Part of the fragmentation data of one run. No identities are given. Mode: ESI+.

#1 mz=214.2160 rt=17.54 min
97.1278 3
114.1537 9
123.1461 2
137.0352 4
141.0518 4
143.8661 2
152.1996 12
154.1249 17
155.1190 3
158.0973 100
168.1689 10
169.1106 4
172.2144 26
182.2086 2
187.0930 2
197.2473 23
199.1084 3

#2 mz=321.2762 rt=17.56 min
109.1230 6
127.1213 3
135.0830 3
137.1576 6
149.0770 7
151.1979 8
179.2002 3
193.2233 4
195.1552 11
209.2615 100
219.1990 8
221.2539 4
223.2770 4
245.2844 4
251.2711 8
261.2071 7
265.2337 10
275.3343 9
279.3265 7
285.3537 8
303.3118 90
304.2740 7

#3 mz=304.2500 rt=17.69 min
110.1226 4
113.0850 5
122.1300 9
123.1644 8
174.2050 7
175.1570 5
179.2308 5
185.1407 4
218.1781 5
219.1880 8
220.1909 13
234.2240 11
241.0594 17
244.1858 10
245.2672 8
248.2749 18
258.2957 6
276.3395 12
277.2729 19
286.2987 100
287.1588 95
297.9908 4

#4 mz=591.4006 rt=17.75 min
451.5205 3
461.4665 2
478.4519 3
479.4804 4
503.3407 3
528.4810 2
531.3804 6
532.5709 8
533.4158 100
535.2533 3
555.4634 2
559.4326 3
573.4626 20
574.4937 71
583.1100 3

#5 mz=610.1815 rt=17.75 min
149.0444 17
167.0549 5
221.0835 24
225.0421 3
239.0940 16
266.9983 3
281.0503 11
285.0088 27
299.0609 22
344.9752 5
355.0687 100
373.0798 2
400.9833 10
415.0353 10
418.9939 8

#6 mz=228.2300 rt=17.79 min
133.1239 4
141.8333 7
154.1480 2
157.1707 3
164.0698 4
168.0182 13
170.2042 9
182.2217 8
184.9839 3
186.2285 5
192.2223 27
193.2241 19
196.1333 5
201.1034 2
210.1346 100
211.1358 50

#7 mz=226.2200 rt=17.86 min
99.0448 3
100.0807 14
123.1471 6
127.1055 8
141.0927 24
150.0839 26
155.1088 7
156.0619 7
165.1883 5
166.0685 43
167.0814 100
167.9398 8
180.1291 9
183.1036 3
184.1526 4
190.1169 8
192.2363 5
193.2464 3
194.2395 4
198.2531 3
208.1313 49
209.2007 26

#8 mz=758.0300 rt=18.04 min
149.0443 37
167.0547 12
221.0834 30
223.0640 3
225.0419 21
239.0937 21
281.0502 55
285.0088 6
288.1278 2
295.1029 5
299.0607 100
340.0030 28
341.0163 28
344.9757 9
355.0686 42
359.0273 59
415.0351 54
429.0869 32
475.0020 4
503.1060 16

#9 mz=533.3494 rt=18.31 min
215.1244 9
255.2567 9
343.3085 7
347.2684 6
348.7845 7
393.0593 13
421.4249 20
431.0217 10
436.5148 15
444.6924 12
457.3194 8
473.3582 13
475.3388 31
477.3767 43
487.4935 7
489.2804 11
497.4646 19
501.5288 10
514.7518 13
515.4500 100
516.4133 47
524.9359 11

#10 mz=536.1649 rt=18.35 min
147.0652 2
149.0444 52
167.0549 16
221.0835 9
223.0627 10
225.0420 4
239.0940 7
281.0503 57
299.0609 100
326.9642 5
341.0167 7
344.9752 23
355.0687 3
359.0274 17
415.0352 38

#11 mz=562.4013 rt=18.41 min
281.3219 14
362.1954 6
449.4294 6
450.4830 5
460.4383 6
475.2470 10
477.2674 9
486.5207 6
499.3055 6
500.5118 6
501.2940 6
502.2933 11
504.5470 20
517.4842 6
526.4285 10
527.4791 21
530.5571 8
532.4412 6
544.3557 52
545.4305 96
553.5640 100
554.5375 15

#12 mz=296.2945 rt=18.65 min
97.1340 15
100.1008 4
109.0299 4
119.0609 3
127.1049 16
170.1749 23
180.2151 3
206.2559 3
212.1838 54
212.9568 4
224.2422 5
236.2780 15
238.2636 6
239.7474 28
255.1850 3
260.3181 4
267.2643 3
269.1248 4
278.3400 100
279.3112 34
280.7876 3
289.8891 8

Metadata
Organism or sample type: Homo sapiens
Acquired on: LTQ Orbitrap Velos
Treatment: icMERS-CoV infection
Material: primary lung fibroblasts
Time: 36 h
Method: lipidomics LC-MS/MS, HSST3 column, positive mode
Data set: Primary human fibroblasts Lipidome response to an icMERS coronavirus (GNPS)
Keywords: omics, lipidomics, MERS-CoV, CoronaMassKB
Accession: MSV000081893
